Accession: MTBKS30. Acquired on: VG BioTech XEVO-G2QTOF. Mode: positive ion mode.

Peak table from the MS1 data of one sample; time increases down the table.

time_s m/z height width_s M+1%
307 191.143 3.6e2 1 -
307 158.000 4.1e2 0 -
307 112.017 4.1e2 2 -
307 169.974 4.2e2 1 -
308 158.961 9.7e2 8 -
308 177.058 4.0e2 1 -
309 737.341 7.1e2 1 -
309 254.155 4.4e2 2 -
309 441.298 4.0e2 4 -
309 365.139 7.8e2 1 -
309 439.286 3.7e2 2 -
310 177.055 8.1e2 6 -
310 551.233 5.0e2 2 32
310 158.003 6.6e2 7 -
310 110.020 4.0e2 3 -
310 339.108 3.8e2 2 -
311 365.144 9.6e2 4 -
311 169.083 5.2e2 2 -
311 314.141 6.0e2 2 27
311 169.979 3.8e2 2 -
311 314.137 5.7e2 2 28
311 576.296 4.9e2 1 27
311 573.271 8.0e2 4 34
312 365.136 5.6e2 2 -
312 574.269 3.6e2 3 -
312 567.230 4.3e2 6 -
314 463.198 3.9e2 2 -
314 567.238 4.0e2 2 -
314 469.258 5.6e2 2 -
314 295.646 4.2e2 1 -
314 265.156 6.8e2 1 27
314 1210.519 4.8e2 1 -
314 344.115 3.5e2 1 -
314 1213.059 6.5e2 1 156
314 278.132 4.8e2 2 -
314 295.642 4.3e2 3 -
314 912.933 4.2e2 2 -
314 125.059 4.0e2 3 -
314 425.204 7.5e2 2 -
314 269.122 4.8e2 1 -
314 272.640 3.7e2 1 -
314 128.950 3.6e2 2 -
315 1113.563 9.2e2 2 -
315 1032.509 8.7e2 1 -
315 451.249 3.8e2 4 -
315 1214.551 5.8e2 2 80
315 549.216 5.7e2 4 -
315 173.097 4.7e2 2 -
315 1112.573 9.2e2 1 -
315 1213.046 8.5e2 1 115
315 572.261 7.8e2 1 -
315 912.430 6.6e2 2 28
315 1034.524 3.9e2 1 -
315 277.632 9.0e2 4 -
315 286.637 6.9e2 2 -
315 1032.540 4.8e2 1 -
315 302.184 9.9e2 3 -
315 217.123 4.1e2 1 -
315 487.262 3.5e2 1 -
315 911.930 5.6e2 2 -
315 612.283 4.6e2 0 -
315 1113.580 7.5e2 1 -
315 469.270 3.8e2 1 -
315 420.183 4.1e2 2 -
315 1218.562 3.7e2 1 -
315 425.190 4.3e2 1 -
315 125.060 3.6e2 4 -
316 572.280 6.2e2 1 -
316 469.261 5.8e2 3 -
316 646.243 4.3e2 1 -
316 111.020 1.0e3 15 -
316 585.244 8.7e2 1 -
316 1217.557 5.6e2 0 -
316 453.264 3.6e2 3 -
316 584.363 5.1e2 1 -
316 595.268 3.6e2 2 -
317 1215.550 7.0e2 0 -
317 778.347 3.9e2 2 -
317 776.366 5.6e2 1 -
317 371.666 3.7e2 1 -
317 549.223 4.2e2 1 -
317 379.669 7.3e2 2 66
317 112.018 4.5e2 3 -
317 592.267 6.0e2 1 -
317 115.075 3.9e2 1 -
317 110.020 3.6e2 3 -
318 777.353 9.9e2 2 -
318 591.277 1.0e3 1 -
319 610.267 3.6e2 1 -
319 583.221 7.4e2 1 -
319 451.243 5.3e2 1 -
319 610.282 3.8e2 1 -
319 609.265 8.7e2 1 -
319 591.287 6.6e2 1 -
319 549.216 5.7e2 2 -
319 469.259 4.7e2 1 -
319 265.156 4.8e2 2 -
319 531.216 4.2e2 1 -
320 720.321 6.2e2 1 -
320 585.233 3.5e2 1 -
320 381.137 7.9e2 3 -
320 422.192 4.4e2 2 -
320 568.233 8.8e2 3 -
320 111.020 8.8e2 2 -
320 485.255 7.1e2 2 -
320 776.333 5.1e2 0 -
320 569.237 4.4e2 3 -
320 796.345 5.0e2 1 -
320 531.202 4.4e2 3 -
320 433.233 3.5e2 2 -
321 549.208 6.3e2 2 -
321 451.250 1.0e3 2 31
321 370.662 4.5e2 0 -
321 549.215 5.9e2 2 -
321 265.160 5.3e2 4 -
321 568.230 5.6e2 0 -
321 483.312 4.5e2 0 -
322 720.310 8.4e2 1 -
322 342.658 4.4e2 1 -
322 565.211 7.2e2 1 -
322 547.205 5.9e2 4 -
322 569.250 3.7e2 1 -
322 187.095 4.6e2 1 -
322 405.280 7.1e2 2 -
322 590.288 5.6e2 1 -
322 151.075 5.9e2 3 -
322 472.285 5.8e2 1 -
322 217.080 3.7e2 2 -
322 453.265 8.6e2 3 -
322 585.220 5.5e2 3 -
322 485.252 4.0e2 1 -
322 365.144 3.7e2 2 -
323 443.273 5.1e2 2 -
323 576.290 4.8e2 1 -
323 565.222 3.7e2 1 -
323 141.093 3.6e2 1 -
323 533.229 8.6e2 3 -
323 397.132 3.6e2 2 -
323 553.240 5.2e2 2 -
323 552.246 1.0e3 3 -
323 453.258 8.3e2 1 -
323 483.311 6.8e2 1 -
323 311.198 3.9e2 1 -
323 351.158 5.9e2 3 -
323 569.241 5.2e2 1 -
323 311.202 5.1e2 3 -
323 267.176 4.9e2 2 -
323 436.255 4.2e2 1 -
323 533.238 7.3e2 1 -
323 435.259 7.3e2 1 -
323 285.182 6.6e2 1 -
323 342.655 6.2e2 2 -
323 576.299 7.7e2 1 34
323 576.303 7.8e2 3 -
324 187.097 6.9e2 2 -
324 285.186 5.8e2 2 -
324 720.328 9.3e2 1 -
324 151.076 5.2e2 1 -
324 435.251 6.8e2 1 -
324 490.294 3.8e2 1 -
324 485.258 3.8e2 1 -
324 442.266 4.7e2 2 -
324 424.287 4.5e2 0 -
324 112.018 4.1e2 1 -
324 552.236 4.2e2 1 -
325 422.198 5.1e2 1 -
325 501.320 6.0e2 1 -
325 443.303 5.3e2 1 -
325 483.305 3.7e2 1 -
325 812.446 3.5e2 3 68
325 709.374 5.7e2 2 -
325 576.310 5.3e2 1 39
325 443.316 4.4e2 1 -
325 567.228 3.5e2 1 -
326 558.289 1.0e3 1 40
326 689.357 3.7e2 2 67
326 592.291 9.2e2 2 54
326 177.055 5.1e2 1 -
326 255.212 8.8e2 1 -
326 576.293 4.3e2 1 -
326 171.104 3.7e2 2 -
326 709.363 3.6e2 2 -
326 485.258 5.7e2 1 -
326 709.314 5.5e2 2 -
326 785.393 3.8e2 1 -
326 785.418 5.5e2 3 -
326 619.281 4.5e2 1 -
326 769.406 5.3e2 2 -
326 794.344 4.8e2 1 -
326 501.327 7.1e2 2 -
326 283.174 5.5e2 1 -
326 547.255 8.2e2 3 -
326 558.287 6.9e2 1 -
326 719.315 3.7e2 1 -
327 127.038 5.1e2 2 -
327 548.323 3.9e2 1 -
327 471.270 3.7e2 1 -
327 769.397 4.6e2 1 -
327 187.060 4.1e2 1 -
327 805.362 3.9e2 0 -
327 205.074 3.8e2 1 -
327 610.300 1.0e3 1 -
327 487.198 5.6e2 3 -
327 205.072 4.0e2 1 -
327 158.003 6.2e2 2 -
327 453.278 4.7e2 1 -
327 483.315 7.9e2 1 39
327 796.359 4.6e2 1 -
327 576.300 3.7e2 1 -
328 405.282 8.5e2 1 -
328 406.284 4.2e2 4 -
328 177.054 4.9e2 5 -
328 738.354 4.4e2 1 -
328 171.100 3.6e2 2 -
328 569.242 7.9e2 2 -
328 709.309 4.0e2 1 -
328 552.234 1.0e3 3 -
328 471.277 6.5e2 3 -
328 293.190 6.3e2 1 -
328 483.307 4.8e2 1 -
328 442.313 4.7e2 2 -
328 422.200 4.6e2 1 -
328 265.196 4.6e2 1 -
329 293.194 5.5e2 1 -
329 239.178 5.3e2 2 -
329 1137.484 4.4e2 2 -
329 391.154 9.5e2 1 21
329 391.159 6.6e2 2 -
329 239.181 6.9e2 3 19
329 285.190 6.2e2 1 -
329 494.297 4.5e2 1 -
329 535.221 5.6e2 1 -
329 425.270 4.0e2 2 -
329 485.249 5.0e2 1 -
329 405.285 3.7e2 1 -
329 187.096 4.1e2 2 -
329 389.246 3.7e2 1 -
329 267.177 6.4e2 2 -
329 738.343 4.1e2 2 -
330 549.203 7.1e2 1 -
330 534.218 8.4e2 1 39
330 443.318 5.9e2 2 -
330 311.197 5.0e2 1 -
330 431.218 5.0e2 1 -
330 1071.485 5.6e2 2 -
330 576.282 4.0e2 1 -
330 317.179 4.0e2 1 -
330 1072.504 4.0e2 1 -
330 549.223 3.6e2 1 -
331 451.253 6.5e2 1 -
331 450.238 6.1e2 1 -
331 1186.445 4.1e2 1 -
331 1184.433 4.1e2 1 -
331 451.235 3.9e2 1 -
331 1104.507 5.4e2 1 -
331 533.212 8.4e2 1 -
331 469.264 4.7e2 1 -
331 381.140 3.6e2 2 -
331 549.201 6.4e2 1 -
331 560.303 7.7e2 2 29
331 406.209 6.6e2 1 -
331 398.134 5.0e2 1 -
331 529.188 7.9e2 4 43
331 586.232 7.7e2 3 -
331 439.282 5.1e2 1 -
331 1067.478 4.5e2 2 -
331 1071.515 3.8e2 1 -
331 317.176 9.9e2 2 -
331 1124.503 4.3e2 1 -
331 1185.502 4.0e2 1 -
331 593.296 7.4e2 1 -
331 453.270 3.9e2 2 -
331 499.313 3.6e2 1 -
332 1192.964 4.6e2 1 -
332 1193.450 4.3e2 0 47
332 567.218 6.6e2 2 -
332 281.155 5.7e2 3 -
332 1087.470 7.2e2 1 -
332 1153.473 6.9e2 1 -
332 1166.420 6.7e2 1 104
332 487.259 6.6e2 2 -
332 549.203 5.8e2 1 -
332 469.249 4.6e2 1 -
332 1067.464 7.8e2 1 68
332 1462.577 4.6e2 3 -
332 1023.537 4.1e2 3 -
332 1041.530 3.9e2 2 -
332 451.245 7.2e2 1 -
332 469.254 4.6e2 1 -
333 1105.498 9.1e2 2 -
333 1185.487 5.7e2 1 -
333 1201.931 5.3e2 1 -
333 171.097 4.9e2 1 -
333 1161.495 4.0e2 3 106
333 575.281 3.9e2 1 -
333 1453.576 3.7e2 1 -
333 109.063 3.6e2 1 -
333 1161.478 6.6e2 2 100
333 259.208 4.6e2 1 -
333 1205.447 9.8e2 2 -
333 1152.470 6.8e2 3 -
333 1202.955 6.0e2 2 -
333 1193.446 7.7e2 2 -
333 1192.459 6.1e2 1 174
333 524.263 5.7e2 1 -
333 1186.464 5.0e2 3 -
333 1067.482 4.5e2 1 -
333 1462.108 4.1e2 1 -
333 1201.963 9.4e2 4 -
333 1153.471 7.5e2 1 -
333 1124.509 5.8e2 1 28
333 1161.466 5.6e2 1 -
333 1167.414 4.7e2 1 -
333 618.250 4.6e2 1 -
333 1067.442 3.7e2 1 -
333 1167.435 5.7e2 1 -
333 1005.518 4.6e2 3 63
333 526.282 3.8e2 1 -
333 1087.511 3.7e2 2 -
333 646.285 3.6e2 2 -
333 1192.950 9.6e2 2 -
333 1493.063 4.5e2 1 -
333 95.085 3.9e2 6 -
334 1192.932 5.8e2 1 -
334 1185.426 5.7e2 1 -
334 398.133 4.6e2 1 -
334 1453.081 4.3e2 2 -
334 413.210 3.8e2 3 -
334 1152.969 7.3e2 3 44
334 107.086 7.2e2 1 -
334 1153.487 5.8e2 1 21
334 646.295 4.5e2 1 -
334 487.252 5.3e2 1 -
334 1124.525 5.2e2 1 -
334 586.225 8.3e2 2 19
334 151.075 7.3e2 4 -
334 1205.479 7.0e2 1 -
334 566.227 6.8e2 2 -
334 529.193 6.4e2 2 -
334 1087.482 8.4e2 2 -
334 171.091 6.4e2 3 -
334 739.348 6.1e2 3 -
334 1193.950 4.6e2 2 -
334 778.364 3.7e2 3 63
334 1067.463 7.5e2 1 -
334 1124.501 5.3e2 1 -
334 1041.544 5.2e2 4 -
334 469.248 4.4e2 3 -
335 1087.501 5.3e2 0 -
335 505.271 5.8e2 2 -
335 171.090 5.3e2 2 -
335 1192.957 4.9e2 1 47
335 1205.464 6.4e2 1 -
335 618.258 7.3e2 3 -
335 526.272 5.8e2 5 -
335 524.261 6.9e2 2 -
336 1185.440 5.8e2 1 -
336 639.183 5.2e2 1 43
336 595.250 4.4e2 1 -
336 1085.453 4.3e2 2 -
336 548.324 3.6e2 2 -
336 177.055 3.6e2 2 -
336 299.159 4.6e2 1 -
336 547.264 3.9e2 2 36
336 547.255 6.6e2 2 -
336 469.255 5.9e2 1 -
336 1122.482 6.8e2 1 65
337 431.227 5.2e2 1 -
337 619.268 3.5e2 1 -
337 1085.490 5.3e2 1 30
337 567.220 4.2e2 1 -
337 1204.460 6.0e2 1 -
337 1071.487 3.6e2 1 -
338 596.252 6.9e2 1 -
338 547.195 7.9e2 1 -
338 565.195 4.2e2 1 -
338 597.242 4.9e2 1 -
338 551.240 4.4e2 1 -
338 127.039 4.4e2 5 -
339 594.257 5.1e2 1 -
339 467.247 4.7e2 1 40
339 441.293 8.1e2 1 -
339 565.204 3.8e2 1 30
339 109.026 4.0e2 1 -
339 594.242 6.9e2 2 -
339 574.295 6.4e2 2 -
339 453.263 6.7e2 2 -
339 723.349 5.8e2 1 -
339 703.323 5.1e2 1 -
339 551.233 4.1e2 1 -
339 435.252 4.4e2 2 -
339 424.299 3.9e2 2 -
339 406.287 3.7e2 1 -
340 596.249 6.3e2 1 -
340 205.069 6.5e2 3 -
340 187.059 5.8e2 3 -
340 484.314 4.1e2 2 -
340 406.281 4.2e2 1 -
340 594.251 4.0e2 1 -
340 188.200 4.6e2 2 -
